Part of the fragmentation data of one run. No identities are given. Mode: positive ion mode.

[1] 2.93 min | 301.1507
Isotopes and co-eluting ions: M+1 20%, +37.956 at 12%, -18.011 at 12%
84.052 (100)
169.103 (70)
70.067 (28)
124.084 (28)
152.087 (28)
240.220 (28)
70.058 (14)
96.058 (14)
97.070 (14)
98.060 (14)
124.072 (14)
136.084 (14)
141.113 (14)
151.085 (14)
151.097 (14)
152.071 (14)
169.114 (14)
198.142 (14)

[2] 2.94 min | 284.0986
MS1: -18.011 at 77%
136.071 (100)
136.054 (80)
59.056 (20)
96.052 (20)
192.058 (20)

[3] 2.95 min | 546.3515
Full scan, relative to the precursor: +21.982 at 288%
184.067 (100)
104.107 (42)
546.345 (27)
528.332 (12)
528.371 (9)
544.350 (6)

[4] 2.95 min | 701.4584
184.074 (100)

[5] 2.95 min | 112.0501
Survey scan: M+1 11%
67.028 (100)
67.033 (100)
83.057 (100)
95.024 (100)
52.023 (50)
68.014 (50)
94.039 (50)

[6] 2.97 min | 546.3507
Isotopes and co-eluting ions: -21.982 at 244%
184.071 (100)
546.345 (27)
104.106 (25)
528.339 (7)
185.077 (7)

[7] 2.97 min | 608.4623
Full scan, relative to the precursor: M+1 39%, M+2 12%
608.467 (100)
184.072 (79)
104.109 (62)
590.456 (32)
568.336 (26)
590.425 (23)
590.480 (23)
549.227 (9)
105.105 (5)
133.076 (5)
258.097 (5)
372.743 (5)
550.357 (5)
590.507 (5)
606.593 (5)

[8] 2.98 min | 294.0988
136.061 (100)
113.039 (7)

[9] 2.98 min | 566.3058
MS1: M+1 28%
184.069 (100)
566.301 (54)
96.925 (14)
104.109 (14)
507.255 (14)
548.410 (14)

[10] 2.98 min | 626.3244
362.085 (100)
626.329 (100)
104.104 (40)
272.785 (20)
288.038 (20)
339.280 (20)
340.280 (20)
344.065 (20)
361.088 (20)
362.058 (20)
362.111 (20)
606.427 (20)

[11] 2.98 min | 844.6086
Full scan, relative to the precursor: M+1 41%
844.613 (100)
184.072 (11)
502.494 (11)
520.507 (11)
264.263 (6)
504.496 (6)

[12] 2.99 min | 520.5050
184.072 (100)
104.109 (36)
264.263 (21)
86.101 (9)
502.321 (9)
282.275 (7)
520.510 (7)
502.339 (6)
506.366 (5)

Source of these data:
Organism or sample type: Homo sapiens
Acquired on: ABI Sciex 6600 TripleTOF
Study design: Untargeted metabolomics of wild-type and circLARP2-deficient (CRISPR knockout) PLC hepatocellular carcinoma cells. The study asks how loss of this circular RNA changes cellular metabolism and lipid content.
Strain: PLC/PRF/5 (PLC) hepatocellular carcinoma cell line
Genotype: circLARP2 knockout
Material: Cultured cells
Run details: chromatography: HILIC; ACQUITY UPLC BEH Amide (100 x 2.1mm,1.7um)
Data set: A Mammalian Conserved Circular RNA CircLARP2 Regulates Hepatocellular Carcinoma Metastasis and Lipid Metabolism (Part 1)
